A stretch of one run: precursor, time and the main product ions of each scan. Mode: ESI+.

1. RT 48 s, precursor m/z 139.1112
       mz  Relative
===================
   41.038        67
   43.016       100
   55.052        67
   56.048       100
   57.030        33
   69.032        67
   74.057        67
   74.065        33
   81.044        33
   82.989        33
   83.045        33
   94.070        33
   95.044        33

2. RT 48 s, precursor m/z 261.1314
       mz  Relative
===================
   43.018       100
   65.041       100
   77.042       100
  119.081       100
  145.073       100
  146.053       100

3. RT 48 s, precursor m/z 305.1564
       mz  Relative
===================
   88.073       100
   91.051       100
  132.079       100
  157.074       100
  220.110       100
  287.302       100

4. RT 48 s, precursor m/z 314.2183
       mz  Relative
===================
   45.035        67
   57.067       100
   58.060        33
   59.050        33
   71.087       100
   82.066        33
   83.087        33
   85.095        67
   87.040        33
   89.056        67
   94.076        33
   96.087        67
   96.092        33
   97.097        33
  103.070        67
  103.077        33
  296.131        67
  296.332       100

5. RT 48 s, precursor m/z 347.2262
       mz  Relative
===================
   55.057        20
   56.046        20
   88.072        20
  116.017        40
  119.081        20
  123.084        20
  125.094        20
  137.095        40
  138.127        20
  169.063        20
  212.116        40
  213.939        20
  213.964        20
  231.104        20
  244.140        60
  285.288       100
  311.301        40
  329.324        40

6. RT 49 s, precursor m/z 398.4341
       mz  Relative
===================
  149.019         7
  230.248         7
  380.114         7
  398.434       100

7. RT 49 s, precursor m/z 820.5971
       mz  Relative
===================
  635.326        20
  635.365        20
  635.393        40
  803.531        20
  803.599        20
  820.598       100

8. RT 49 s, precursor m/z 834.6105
       mz  Relative
===================
  133.079        19
  177.112        19
  635.357        37
  635.382        56
  635.411        19
  649.504        19
  820.577        19
  834.601       100

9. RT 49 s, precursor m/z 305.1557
       mz  Relative
===================
   41.040       100
   74.057       100
   88.076       100

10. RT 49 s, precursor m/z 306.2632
       mz  Relative
===================
   70.063        34
   95.086        17
  118.077        17
  200.197        17
  244.226       100
  306.262        34

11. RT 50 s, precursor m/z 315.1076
       mz  Relative
===================
   60.053        50
   71.083        25
  130.057        25
  157.078        50
  159.090       100
  184.072        25
  184.087       100
  212.077        75
  216.115        50
  240.069       100
  240.093        25
  272.105        50
  283.073        50
  283.089       100

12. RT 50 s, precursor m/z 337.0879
       mz  Relative
===================
   55.054        33
   57.028        33
   67.049        33
   67.058        33
   69.031        33
   69.065        33
   79.050        33
   81.069        67
   83.082        33
   85.066        33
   97.056        33
  133.102       100
  149.093        67
  222.078        67
  263.126        67
  264.091        67
  274.090        67
  278.078        67

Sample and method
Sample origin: Homo sapiens
Mass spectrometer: ABI Sciex 6600 TripleTOF
Strain: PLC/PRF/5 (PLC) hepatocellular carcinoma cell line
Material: Cultured cells
Genotype: wild type
Sample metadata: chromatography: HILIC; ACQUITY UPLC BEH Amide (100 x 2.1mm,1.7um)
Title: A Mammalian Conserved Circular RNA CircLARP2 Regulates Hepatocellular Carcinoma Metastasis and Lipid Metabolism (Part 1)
